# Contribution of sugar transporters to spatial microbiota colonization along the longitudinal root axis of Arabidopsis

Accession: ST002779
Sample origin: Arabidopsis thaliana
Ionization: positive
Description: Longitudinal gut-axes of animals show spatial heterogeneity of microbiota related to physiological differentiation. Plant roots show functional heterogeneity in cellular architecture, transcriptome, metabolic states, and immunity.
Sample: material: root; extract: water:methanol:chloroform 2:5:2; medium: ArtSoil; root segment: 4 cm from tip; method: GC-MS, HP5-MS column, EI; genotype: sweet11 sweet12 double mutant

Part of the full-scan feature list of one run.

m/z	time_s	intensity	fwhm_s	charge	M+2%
132.0	1102	3.0e3	2	-	-
218.0	1103	1.7e3	3	-	-
204.0	1109	1.9e3	3	-	-
387.1	1113	3.0e3	2	1	-
318.1	1113	7.3e3	2	1	15
315.1	1113	5.2e3	2	1	26
299.0	1113	5.0e3	2	1	-
91.0	1116	2.0e3	2	-	-
221.1	1118	1.3e4	2	1	14
295.1	1118	6.6e3	2	1	21
370.1	1118	1.7e3	2	-	-
369.1	1118	3.7e3	2	-	-
129.0	1123	3.0e3	2	-	-
201.0	1123	1.8e3	2	-	-
97.0	1124	2.0e3	3	-	-
103.0	1126	2.8e3	2	-	-
205.1	1126	3.1e3	2	-	-
117.0	1126	2.6e3	3	-	-
430.2	1127	6.1e3	2	1	-
360.1	1127	4.5e3	2	1	25
520.2	1127	2.5e3	2	1	20
245.0	1127	2.4e3	2	-	-
165.1	1134	4.3e3	2	1	-
131.0	1135	6.7e3	2	1	-
204.1	1137	2.5e3	2	-	-
231.1	1142	2.1e3	2	-	-
364.1	1142	2.0e3	1	-	-
245.1	1142	1.5e3	2	-	-
217.1	1142	9.8e3	2	-	-
273.1	1142	5.1e3	2	1	15
363.2	1142	4.8e3	2	-	-
218.1	1142	2.7e3	2	-	-
129.0	1142	2.5e3	4	-	-
319.1	1142	2.2e3	2	-	-
130.0	1142	2.1e3	3	-	-
157.0	1142	1.9e3	3	-	-
189.0	1142	1.6e3	2	-	-
143.0	1142	1.5e3	2	-	-
383.3	1143	2.1e3	2	1	-
117.0	1144	5.6e3	3	-	-
116.0	1144	2.4e3	2	-	-
101.0	1144	1.6e3	2	-	-
161.0	1144	1.7e3	2	-	-
167.0	1146	2.5e3	2	1	-
271.0	1146	1.8e3	2	-	-
169.0	1146	1.8e3	2	-	-
217.1	1146	4.9e3	3	-	-
172.0	1146	2.7e3	2	-	-
243.0	1146	1.6e3	2	-	-
361.2	1147	5.7e3	2	1	19
96.9	1147	1.6e3	13	-	-
192.0	1148	3.1e3	2	-	-
162.9	1148	2.6e3	2	-	-
189.0	1148	2.5e3	2	-	-
132.0	1148	2.1e3	2	-	-
203.0	1148	1.7e3	2	-	-
299.0	1148	1.5e3	2	1	-
345.0	1148	1.5e3	2	-	-
205.0	1148	1.4e4	2	-	-
279.1	1148	1.3e4	2	-	-
191.0	1148	1.2e4	2	-	-
399.0	1148	1.2e4	2	-	-
339.0	1148	1.1e4	2	-	-
133.0	1148	1.1e4	2	1	-
131.0	1148	9.9e3	2	-	-
145.0	1148	8.5e3	2	-	-
535.0	1148	5.8e3	2	1	-
413.1	1148	5.5e3	1	1	-
280.1	1148	5.2e3	2	-	-
117.0	1148	4.7e3	2	-	-
206.0	1148	4.6e3	2	-	-
251.0	1148	4.2e3	2	1	-
384.9	1148	4.1e3	2	1	-
249.0	1148	3.9e3	2	1	-
219.1	1148	3.8e3	2	-	-
87.0	1148	3.5e3	2	-	-
473.0	1148	3.2e3	1	1	-
285.0	1148	3.0e3	2	1	-
323.0	1148	3.0e3	2	-	-
443.1	1148	2.1e3	2	-	-
549.0	1148	2.0e3	2	1	-
263.0	1148	1.9e3	2	-	-
225.0	1148	1.8e3	2	-	-
595.0	1148	1.8e3	2	1	-
178.9	1148	1.7e3	2	-	-
461.0	1148	9.8e3	1	1	-
475.0	1148	9.4e3	2	1	-
489.1	1148	9.1e3	1	1	-
577.2	1148	8.5e3	2	1	-
193.0	1148	5.5e3	2	1	18
400.0	1148	5.5e3	2	-	-
459.0	1148	5.4e3	2	1	-
353.1	1148	4.4e3	1	-	-
340.0	1148	4.3e3	1	-	-
579.2	1148	4.2e3	2	1	22
533.0	1148	3.3e3	2	1	-
477.0	1148	3.2e3	2	1	19
487.1	1148	3.2e3	2	-	-
463.0	1148	3.2e3	1	1	21
491.1	1148	3.0e3	2	1	-
